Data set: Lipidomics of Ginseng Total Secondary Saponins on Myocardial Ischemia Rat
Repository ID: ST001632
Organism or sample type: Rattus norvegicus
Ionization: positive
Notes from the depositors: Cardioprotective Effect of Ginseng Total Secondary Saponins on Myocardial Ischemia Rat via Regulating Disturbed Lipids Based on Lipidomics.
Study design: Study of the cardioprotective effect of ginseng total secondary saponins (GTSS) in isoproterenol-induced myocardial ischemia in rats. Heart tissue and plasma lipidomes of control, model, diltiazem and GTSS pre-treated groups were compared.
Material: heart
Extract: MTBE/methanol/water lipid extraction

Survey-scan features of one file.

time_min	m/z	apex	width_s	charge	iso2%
12.00	806.604	2.8e4	4	-	-
12.03	829.553	4.6e4	4	-	-
12.05	804.550	8.4e4	7	1	-
12.05	764.542	7.8e4	4	-	-
12.06	782.568	3.2e6	4	1	10
12.08	768.553	1.5e5	4	-	-
12.09	765.525	5.0e4	4	-	-
12.11	744.554	1.3e5	5	1	-
12.12	806.568	4.7e6	6	1	13
12.12	403.284	1.3e5	5	2	-
12.14	703.574	2.6e6	7	1	10
12.14	704.554	3.7e4	4	-	-
12.17	904.590	3.6e5	5	1	-
12.17	740.522	1.6e5	5	1	-
12.18	832.584	8.7e5	4	1	12
12.18	706.538	2.9e5	4	1	-
12.18	703.551	6.0e4	6	-	-
12.20	766.558	5.9e5	14	1	-
12.20	729.590	2.5e5	4	1	-
12.21	732.553	3.0e5	6	1	-
12.21	577.519	1.1e5	7	-	-
12.21	749.532	1.1e5	7	-	-
12.23	764.522	3.4e5	7	1	11
12.23	578.522	6.9e4	6	-	-
12.26	782.568	9.1e6	5	1	11
12.29	790.537	1.6e5	4	-	-
12.30	808.584	1.0e6	11	1	12
12.32	758.568	4.8e6	6	1	10
12.35	784.632	3.2e4	7	-	-
12.38	784.584	3.9e6	6	1	12
12.38	740.522	4.8e5	5	1	-
12.38	720.553	9.3e4	5	-	-
12.41	766.537	3.9e5	7	1	-
12.42	796.584	6.4e5	4	1	12
12.42	716.522	5.3e5	4	1	-
12.44	747.572	5.4e4	6	-	-
12.45	768.589	8.1e5	5	1	11
12.47	834.599	7.1e6	4	1	13
12.47	742.538	6.9e5	5	1	-
12.47	417.300	2.1e5	4	-	-
12.48	772.584	3.9e5	5	1	-
12.50	794.605	3.3e5	5	1	-
12.50	744.590	1.7e5	4	-	-
12.53	734.568	3.8e6	4	1	9
12.53	731.605	7.6e5	4	1	-
12.56	760.584	2.4e6	8	1	-
12.56	836.616	3.3e5	6	-	-
12.60	792.553	7.6e5	9	1	15
12.60	762.591	2.4e5	6	-	-
12.62	810.599	7.1e6	6	1	14
12.62	405.300	2.0e5	5	-	-
12.67	786.599	9.0e6	7	1	12
12.72	786.535	3.7e4	8	-	-
12.73	634.540	7.6e5	4	1	-
12.73	836.616	3.2e5	4	1	-
12.75	812.616	5.4e5	9	1	-
12.78	768.553	1.7e6	5	1	10
12.78	824.616	2.9e5	5	1	-
12.79	718.537	2.2e6	9	1	9
12.79	774.600	1.9e5	5	1	-
12.81	720.589	2.1e5	7	1	-
12.82	744.553	1.6e6	4	1	10
12.82	838.631	1.0e6	4	1	-
12.82	746.605	8.5e5	4	1	14
12.82	796.621	1.6e5	6	-	-
12.84	800.615	3.2e5	4	1	-
12.84	794.569	2.5e5	4	-	-
12.85	770.570	9.2e4	5	-	-
12.85	782.568	9.1e4	5	-	-
12.88	762.600	1.3e6	4	1	12
12.91	788.614	7.7e6	6	1	11
12.91	796.584	4.1e5	5	1	-
12.94	759.637	1.1e6	5	1	12
12.94	814.631	4.9e5	6	1	10
12.94	788.507	4.9e4	6	-	-
12.97	811.668	8.5e5	6	1	13
12.97	785.652	6.7e5	5	1	13
12.99	636.555	2.6e5	5	-	-
12.99	566.551	1.4e5	4	-	-
12.99	824.652	1.0e5	7	-	-
13.03	746.569	1.0e6	5	1	-
13.03	686.571	2.3e5	4	1	-
13.03	866.663	1.2e5	5	-	-
13.03	776.616	6.6e4	4	-	-
13.05	802.631	2.1e5	5	1	-
13.05	772.584	6.8e4	5	1	-
13.05	783.572	3.7e4	4	-	-
13.06	748.621	3.9e5	4	1	-
13.06	638.571	1.4e5	4	-	-
13.06	758.569	6.0e4	13	-	-
13.08	773.652	4.3e5	5	1	-
13.11	663.453	8.2e5	6	1	9
13.11	723.510	1.5e5	5	1	-
13.12	680.479	1.9e6	7	1	10
13.12	799.668	5.4e5	5	1	11
13.12	731.491	8.2e4	7	-	-
13.14	688.587	1.3e5	5	-	-
13.17	662.571	2.2e6	5	1	10
13.17	667.526	2.2e5	5	1	-
13.17	645.545	1.0e5	4	-	-
13.17	683.500	1.0e5	4	-	-
13.18	946.718	9.5e4	4	-	-
13.18	972.735	7.0e4	6	-	-
13.20	816.647	1.8e5	5	1	-
13.20	577.519	8.3e4	4	-	-
13.21	612.556	1.5e6	5	1	5
13.21	617.511	1.9e5	4	-	-
13.21	792.596	5.0e4	7	-	-
13.23	648.629	1.3e5	6	-	-
13.24	813.683	2.7e6	8	1	15
13.24	638.571	5.4e5	6	1	-
13.24	406.842	6.7e4	6	-	-
13.24	788.642	4.1e4	4	-	-
13.26	787.668	2.1e6	5	1	11
13.26	842.663	6.4e4	7	-	-
13.26	835.666	5.6e4	5	-	-
13.27	868.679	8.1e4	4	-	-
13.27	813.724	2.1e4	5	-	-
13.30	594.582	1.7e5	5	1	-
13.30	664.587	6.3e4	6	-	-
13.33	646.613	2.1e5	5	1	-
13.33	628.602	3.8e4	4	-	-
13.35	620.597	1.2e5	6	1	-
13.35	648.592	5.1e4	5	-	-
13.35	602.587	5.0e4	5	-	-
13.35	960.735	4.3e4	6	-	-
13.36	690.602	8.2e4	5	-	-
13.38	789.686	4.4e4	4	-	-
13.38	815.703	3.5e4	7	-	-
13.42	801.683	1.5e6	5	1	13
13.42	827.699	1.2e5	6	1	-
13.42	823.665	1.1e5	5	1	-
13.42	400.842	4.4e4	4	-	-
13.42	856.678	3.1e4	5	-	-
13.42	784.585	1.5e4	5	-	-
13.44	792.553	1.6e4	28	-	-
13.48	744.592	5.7e5	5	1	16
13.48	727.565	1.0e5	5	1	-
13.48	620.561	8.5e4	7	1	-
13.50	634.613	1.0e5	5	1	-
13.50	749.547	5.9e4	6	-	-
13.50	844.678	4.9e4	7	-	-
13.51	974.750	1.4e5	5	1	15
13.51	894.695	5.2e4	4	1	-
13.51	616.603	4.1e4	4	-	-
13.51	640.587	2.9e4	5	-	-
13.51	818.664	2.9e4	5	-	-
13.54	651.647	3.3e4	14	-	-
13.56	650.644	4.8e4	7	-	-
13.58	684.203	9.4e4	5	1	-
13.59	870.694	7.1e4	8	1	-
13.59	841.715	5.7e4	6	1	-
13.61	815.699	2.8e6	6	1	12
13.61	837.681	1.7e5	6	1	-
13.61	407.850	6.5e4	6	2	-
13.61	650.635	2.6e4	5	-	-
13.65	648.628	3.5e5	8	1	-
13.65	622.613	2.0e5	6	1	-
13.65	630.618	9.1e4	8	1	-
13.65	604.603	4.1e4	4	-	-
13.65	644.595	3.1e4	5	-	-
13.67	844.680	8.7e4	6	1	-
13.67	813.700	2.4e4	6	-	-
13.68	670.610	6.7e4	7	1	-
13.77	643.505	5.0e4	6	1	-
13.77	627.532	3.7e4	6	-	-
13.77	817.718	1.7e4	5	-	-
13.77	596.561	1.6e4	4	-	-
13.79	622.576	1.9e5	6	1	-
13.79	829.715	1.5e5	6	1	13
13.82	618.618	5.4e4	6	1	-
13.82	848.631	3.7e4	6	1	-
13.82	403.233	1.5e4	8	-	-
13.82	816.645	9.5e3	6	-	-
13.83	636.628	1.8e5	6	1	10
13.83	658.610	4.3e4	6	1	-
13.83	662.644	3.0e4	6	1	-
13.86	872.710	1.8e4	8	-	-
13.88	846.694	2.5e4	7	-	-
13.90	810.624	1.1e4	15	-	-
13.91	766.558	9.8e3	5	-	-
14.00	793.598	3.1e4	14	-	-
14.03	812.653	1.1e7	7	1	15
14.03	795.628	6.8e5	7	1	20
14.03	406.327	3.2e5	6	2	-
14.03	650.644	2.9e5	8	1	-
14.03	817.610	2.6e5	10	1	22
14.03	863.665	2.0e5	5	1	-
14.03	833.584	1.7e5	11	1	-
14.03	840.686	1.0e5	8	1	-
14.03	813.606	9.0e4	5	-	-
14.03	701.493	6.7e4	23	-	-
14.03	813.686	4.1e4	7	-	-
14.03	632.634	4.0e4	9	-	-
14.08	814.577	8.6e4	11	1	-
14.08	835.592	3.4e4	5	-	-
14.18	815.699	1.2e4	14	-	-
14.21	664.660	3.5e4	7	1	-
14.21	810.625	9.7e3	24	-	-
14.21	788.616	8.9e3	7	-	-
